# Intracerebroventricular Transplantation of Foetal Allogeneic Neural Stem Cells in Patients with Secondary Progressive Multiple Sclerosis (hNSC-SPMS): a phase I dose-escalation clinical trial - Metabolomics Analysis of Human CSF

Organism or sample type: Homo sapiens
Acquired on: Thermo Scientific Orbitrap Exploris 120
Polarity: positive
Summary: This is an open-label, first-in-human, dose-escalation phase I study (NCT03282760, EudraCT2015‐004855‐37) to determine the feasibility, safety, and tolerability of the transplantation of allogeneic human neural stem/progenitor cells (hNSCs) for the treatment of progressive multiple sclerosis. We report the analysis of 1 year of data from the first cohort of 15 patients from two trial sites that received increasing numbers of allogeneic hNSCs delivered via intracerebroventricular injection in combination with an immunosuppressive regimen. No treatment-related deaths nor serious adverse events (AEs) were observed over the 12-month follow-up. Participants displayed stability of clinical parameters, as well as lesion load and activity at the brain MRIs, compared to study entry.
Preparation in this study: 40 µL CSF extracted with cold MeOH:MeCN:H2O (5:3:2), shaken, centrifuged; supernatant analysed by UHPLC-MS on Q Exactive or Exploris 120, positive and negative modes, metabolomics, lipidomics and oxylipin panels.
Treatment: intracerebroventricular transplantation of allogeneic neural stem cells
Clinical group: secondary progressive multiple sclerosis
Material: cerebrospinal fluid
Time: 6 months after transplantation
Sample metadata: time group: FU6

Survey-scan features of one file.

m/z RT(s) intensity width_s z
299.062 199 3.5e5 3 -
449.114 199 1.4e5 2 -
167.055 200 3.0e5 2 -
281.052 200 2.2e5 3 -
149.045 200 2.8e5 2 -
190.071 200 2.5e5 2 -
691.109 200 2.4e5 2 -
226.060 200 1.9e5 2 -
299.080 200 1.4e5 2 -
249.058 200 1.3e5 4 -
391.109 200 1.3e5 3 -
772.125 200 1.0e5 4 -
704.136 200 6.5e5 3 1
225.067 200 1.5e5 3 -
596.138 200 1.5e5 4 -
659.224 200 4.4e5 3 -
619.118 200 2.4e5 2 -
124.087 200 9.8e4 3 -
519.139 201 4.1e5 2 1
247.167 201 3.0e5 2 -
114.074 201 3.0e5 4 -
537.150 201 1.7e5 1 -
145.986 201 8.5e4 2 -
123.964 201 6.4e4 2 -
80.050 201 5.9e5 3 -
69.045 201 1.8e5 4 -
597.135 201 8.1e4 4 -
165.113 201 7.5e4 1 -
88.112 201 6.6e4 2 -
100.112 201 6.5e4 1 -
554.176 201 5.6e5 3 1
912.198 201 3.2e5 2 1
723.164 201 7.7e4 1 -
729.153 201 7.1e4 2 -
730.151 201 5.8e4 1 -
760.822 201 5.4e4 1 -
141.102 201 4.7e4 2 -
147.984 201 4.0e4 1 -
935.164 201 3.6e4 1 -
775.157 202 3.1e5 2 1
693.118 202 1.8e5 2 -
668.178 202 1.6e5 4 1
743.175 202 1.2e5 2 1
745.154 202 8.5e4 1 1
853.133 202 8.0e4 1 -
695.116 202 7.2e4 1 -
778.155 202 6.4e4 1 -
213.142 202 6.1e4 1 -
807.129 202 4.9e4 1 -
715.251 202 3.6e4 2 -
702.214 202 6.1e5 2 1
917.153 202 1.7e5 2 1
808.223 202 7.7e4 1 -
471.366 202 4.1e4 1 -
140.068 202 1.9e5 2 -
719.206 202 6.9e4 4 1
248.148 203 7.6e4 3 -
667.177 203 2.6e5 4 -
83.060 203 2.6e5 1 -
113.071 203 3.2e5 1 -
739.607 203 2.1e5 2 1
386.275 203 9.3e4 2 2
449.285 203 8.5e4 2 1
87.092 203 5.5e4 1 -
565.429 203 4.5e4 1 2
95.061 203 3.9e4 1 -
267.268 203 3.7e4 2 -
341.305 203 4.6e5 2 1
859.164 204 1.6e5 2 1
845.113 204 5.1e5 1 1
619.099 204 4.7e5 1 1
614.143 204 1.9e5 1 1
805.149 204 1.5e5 1 1
806.244 204 1.3e5 1 1
840.158 204 1.1e5 1 1
855.207 204 6.7e4 6 -
804.228 204 3.9e4 1 1
775.157 205 1.5e5 2 1
657.227 205 8.3e4 4 -
799.141 205 7.2e4 2 1
843.133 205 4.4e4 3 1
103.955 205 4.0e4 2 -
655.133 205 6.1e4 4 1
702.139 205 4.2e4 3 -
658.224 205 6.0e4 4 -
686.183 205 3.5e5 3 1
701.138 206 6.3e4 4 -
691.138 206 3.1e5 4 1
649.125 206 1.6e5 4 1
176.106 206 5.8e4 1 -
161.082 206 4.6e4 1 -
202.109 206 3.6e4 2 -
559.096 206 1.5e5 2 1
554.140 206 5.4e4 2 1
422.882 206 4.0e4 8 -
85.076 207 4.6e5 2 -
99.055 207 2.9e5 3 -
128.118 207 2.0e5 2 -
123.079 207 1.5e5 2 -
87.092 207 1.4e5 1 -
126.103 207 1.4e5 2 -
163.098 207 1.2e5 3 -
97.076 207 8.6e4 2 -
153.113 207 6.6e4 3 -
122.071 207 6.0e4 1 -
521.118 207 5.1e4 2 1
723.164 207 4.7e4 4 1
723.143 207 4.2e4 3 1
138.103 207 4.1e4 2 -
151.098 207 3.9e4 3 -
124.087 207 4.1e5 2 -
113.071 207 3.3e5 2 -
83.060 207 2.4e5 1 -
140.082 207 8.8e4 2 -
101.071 207 7.8e4 2 -
95.060 207 3.6e4 2 -
651.122 207 6.4e4 4 -
931.204 208 7.7e4 3 -
859.130 208 9.5e4 3 1
932.205 208 7.8e4 3 1
653.125 208 3.8e4 3 1
693.117 208 2.8e5 3 1
691.398 208 1.2e5 3 1
698.500 208 1.0e5 3 1
854.174 208 6.2e4 2 1
179.093 208 5.7e4 4 -
696.484 208 4.9e4 3 1
689.162 208 4.8e4 3 -
690.159 208 3.8e4 3 1
709.148 208 3.8e4 2 1
653.442 209 4.6e4 3 -
631.171 209 1.1e5 5 -
727.144 209 9.2e4 4 1
688.162 209 7.0e4 3 -
857.106 209 6.9e4 3 1
112.112 209 3.6e4 9 -
835.124 210 3.1e5 3 1
626.216 210 1.4e5 4 1
114.073 210 7.2e4 4 -
781.211 210 1.8e5 2 -
745.155 210 1.3e5 4 1
805.149 210 9.5e4 2 1
801.140 210 4.1e4 2 1
800.142 210 4.0e4 2 -
83.060 210 1.5e5 1 -
877.160 210 1.0e5 3 1
87.092 210 9.5e4 1 -
632.172 210 5.8e4 4 -
789.118 210 3.7e4 3 1
940.231 210 5.9e4 3 1
685.187 211 4.7e4 4 -
925.174 211 5.3e4 4 1
100.112 211 5.0e4 20 -
113.071 211 4.4e5 1 -
797.380 211 8.6e4 8 1
820.192 211 7.0e4 6 1
863.181 211 5.6e4 5 1
671.135 211 3.8e4 2 1
878.246 211 3.7e4 5 -
85.076 211 2.1e5 1 -
83.060 211 1.9e5 1 -
87.092 211 9.8e4 1 -
128.118 211 7.8e4 2 -
126.103 211 5.9e4 2 -
125.071 211 5.2e4 8 -
110.071 211 4.9e4 1 -
817.194 212 2.2e5 6 1
880.263 212 1.1e5 5 -
881.166 212 4.1e4 6 -
882.262 212 7.0e4 5 -
99.055 212 4.9e5 3 -
529.085 212 2.4e5 2 1
95.061 212 5.1e4 3 -
709.148 212 4.6e4 2 1
507.103 212 4.1e4 2 -
124.087 213 4.5e5 1 -
123.079 213 2.6e5 1 -
862.182 213 1.5e5 5 -
524.129 213 8.1e4 3 1
881.264 213 7.6e4 5 -
619.135 213 5.2e4 2 1
650.125 213 5.3e4 8 -
118.123 213 4.3e4 19 -
781.189 214 4.0e5 2 -
780.191 214 3.0e5 2 -
427.221 214 3.8e4 22 -
808.223 214 3.7e4 2 1
807.129 214 3.6e4 2 1
784.188 214 6.9e4 2 1
85.076 215 4.7e5 2 -
99.055 215 3.4e5 1 -
83.061 215 2.9e5 1 -
128.118 215 1.7e5 2 -
101.071 215 9.6e4 2 -
110.071 215 9.1e4 2 -
284.295 215 4.4e4 2 -
124.087 215 4.1e5 1 -
87.092 215 1.9e5 1 -
126.103 215 1.5e5 1 -
97.076 215 1.1e5 2 -
111.092 215 9.9e4 2 -
112.087 215 7.2e4 2 -
95.061 215 5.2e4 1 -
767.136 215 5.2e5 4 1
769.115 215 4.6e4 2 -
783.110 215 4.5e4 3 1
420.885 216 1.2e5 21 -
556.860 216 7.1e4 22 -
703.867 216 4.3e4 12 -
642.211 216 3.8e4 3 1
647.166 216 1.6e5 2 1
635.880 216 4.1e4 21 -
610.185 217 3.7e4 11 -
804.845 217 3.7e4 4 -
718.209 217 2.9e5 2 1
738.305 217 1.3e5 4 1
352.898 217 1.1e5 13 -
739.138 217 8.0e4 2 1
147.984 217 6.5e4 21 -
406.953 217 3.8e4 11 -
364.931 217 3.7e4 12 -
843.134 217 6.0e4 3 1
786.165 217 5.0e4 3 1
872.832 217 3.8e4 4 -
85.076 217 3.6e5 1 -
83.060 217 1.9e5 1 -
474.940 217 4.2e4 12 -
472.902 218 2.9e5 12 1
488.873 218 1.0e5 12 -
906.826 218 1.1e5 11 -
744.852 218 1.0e5 13 -
135.003 218 1.0e5 20 -
488.109 218 5.2e4 22 -
737.159 218 2.9e5 4 1
699.503 218 7.8e4 5 -
856.207 218 7.1e4 6 -
726.531 218 6.3e4 4 1
760.201 218 4.9e4 5 1
242.925 218 3.8e4 13 -
703.455 218 5.6e5 4 1
107.061 218 5.7e4 5 -
719.429 218 5.0e4 4 1
96.068 218 4.9e4 3 -
99.055 219 6.1e5 2 -
85.076 219 5.7e5 2 -
124.087 219 5.6e5 1 -
113.071 219 4.5e5 6 -
87.092 219 2.2e5 1 -
128.118 219 2.0e5 3 -
101.071 219 1.1e5 2 -
95.061 219 6.5e4 5 -
704.193 219 5.6e5 2 1
83.061 219 4.8e5 1 -
669.156 219 3.4e5 2 1
777.136 219 1.2e5 2 1
97.076 219 1.1e5 3 -
111.092 219 1.1e5 2 -
112.087 219 8.7e4 2 -
732.225 219 5.9e4 2 1
136.087 219 5.3e4 3 -
731.131 219 5.2e4 2 1
799.119 219 4.4e4 2 1
98.072 219 4.0e4 5 -
108.068 219 3.7e4 5 -
698.500 219 1.5e5 5 -
667.177 219 7.7e4 4 1
228.956 219 7.4e4 21 -
432.918 219 4.5e4 11 -
857.209 219 4.0e4 5 -
223.988 219 3.7e4 7 -
693.117 220 3.9e5 2 1
218.920 220 7.4e4 21 -
769.115 220 6.1e4 2 1
948.814 220 3.6e4 7 -
688.162 220 1.6e5 2 1
855.207 220 9.8e4 6 -
945.200 220 6.5e4 4 1
163.098 221 1.4e5 3 -
691.175 221 7.9e4 4 1
686.219 221 7.3e4 3 -
248.170 221 3.8e4 19 -
761.104 221 7.0e4 2 1
837.122 221 3.9e4 2 1
762.181 221 2.6e5 3 1
767.136 221 2.0e5 4 1
789.117 221 5.8e4 2 1
745.154 222 1.1e5 2 -
835.124 222 5.9e4 2 -
687.219 222 4.0e4 3 -
688.216 222 3.8e4 4 -
808.224 222 1.0e5 2 1
807.127 222 7.2e4 2 1
727.145 222 7.1e4 2 -
141.102 222 6.1e4 19 -
112.018 222 5.8e4 10 -
114.073 222 5.4e4 2 -
853.135 222 4.3e4 1 1
83.060 222 3.5e5 1 -
87.092 222 1.7e5 5 -
746.153 222 9.9e4 2 1
153.113 222 7.4e4 2 -
728.145 222 6.9e4 2 1
176.106 222 4.4e4 2 -
149.082 222 4.0e4 6 -
331.284 223 2.1e5 3 -
313.274 223 1.1e5 2 -
166.097 223 6.1e4 1 -
859.128 223 5.6e4 2 1
595.155 223 4.8e4 1 -
109.023 223 3.9e4 2 -
202.109 223 3.8e4 4 -
804.246 223 2.7e5 3 -
67.042 223 7.1e4 2 -
641.135 223 7.1e4 1 -
81.053 223 6.5e4 2 -
237.080 223 4.9e4 1 -
596.224 224 1.6e5 2 1
792.247 224 6.3e4 2 -
373.105 224 4.5e4 2 -
382.045 224 1.8e5 4 -
300.061 224 1.0e5 5 -
374.098 224 7.5e4 2 -
523.133 224 9.2e4 1 -
88.076 224 6.4e4 20 -
373.081 224 8.5e4 5 -
389.112 225 5.1e5 5 -
725.163 225 4.8e5 3 1
429.089 225 4.4e5 4 -
248.059 225 3.8e5 5 -
322.078 225 2.6e5 4 -
359.028 225 2.1e5 5 -
299.079 225 1.2e5 3 -
850.175 225 6.1e5 4 1
299.062 225 5.1e5 3 -
766.164 225 3.9e5 3 1
308.026 225 2.6e5 3 -
920.161 225 2.1e5 4 -
790.246 225 1.5e5 4 -
669.157 225 6.0e5 2 1
918.165 225 4.9e5 3 -
765.158 225 3.9e5 2 -
281.051 225 2.2e5 3 -
751.143 225 1.6e5 4 -
217.105 225 1.5e5 4 -
301.059 225 1.0e5 4 -
391.109 225 8.9e4 4 -
67.042 225 8.8e4 2 -
780.192 225 4.1e5 1 -
80.037 225 2.2e5 5 -
505.105 225 1.6e5 3 -
170.096 225 1.3e5 8 -
229.141 226 8.8e4 2 -
769.157 226 7.7e4 3 -
919.160 226 3.5e5 5 -
852.172 226 2.5e5 4 -
871.158 226 1.7e5 5 1
805.245 226 1.7e5 3 -
827.243 226 1.4e5 2 -
745.153 226 8.0e4 2 -
105.043 226 1.9e5 3 -
828.244 226 1.3e5 2 -
383.204 226 1.2e5 3 -
91.980 226 1.2e5 2 -
261.131 226 1.1e5 7 -
270.978 227 1.3e5 2 -
88.076 227 7.9e4 2 -
744.853 227 5.3e5 2 -
420.885 227 4.7e5 1 -
488.873 227 4.4e5 1 -
676.865 227 3.9e5 2 -
624.848 227 3.9e5 1 -
541.121 227 3.8e5 2 1
692.834 227 3.6e5 1 -
218.920 227 2.6e5 1 -
760.823 227 2.0e5 1 -
422.882 227 2.0e5 1 -
890.235 227 1.7e5 5 -
135.003 227 1.6e5 2 -
174.128 227 1.5e5 24 -
125.071 227 1.4e5 1 -
490.870 227 1.3e5 1 -
558.857 227 1.2e5 1 -
374.098 227 6.1e4 1 -
707.170 227 5.9e5 3 1
536.165 227 4.0e5 2 1
352.898 227 3.8e5 1 -
556.860 227 3.4e5 1 -
880.826 227 2.4e5 2 -
940.821 227 2.4e5 1 -
948.814 227 1.7e5 1 -
927.820 227 1.7e5 1 -
390.112 227 1.4e5 5 -
889.232 227 1.4e5 6 -
84.081 227 1.3e5 2 -
859.833 227 1.2e5 2 -
361.222 227 1.1e5 1 -
415.037 227 7.9e4 4 -
598.849 227 7.3e4 2 -
804.845 227 3.7e5 1 -
872.832 227 3.3e5 1 -
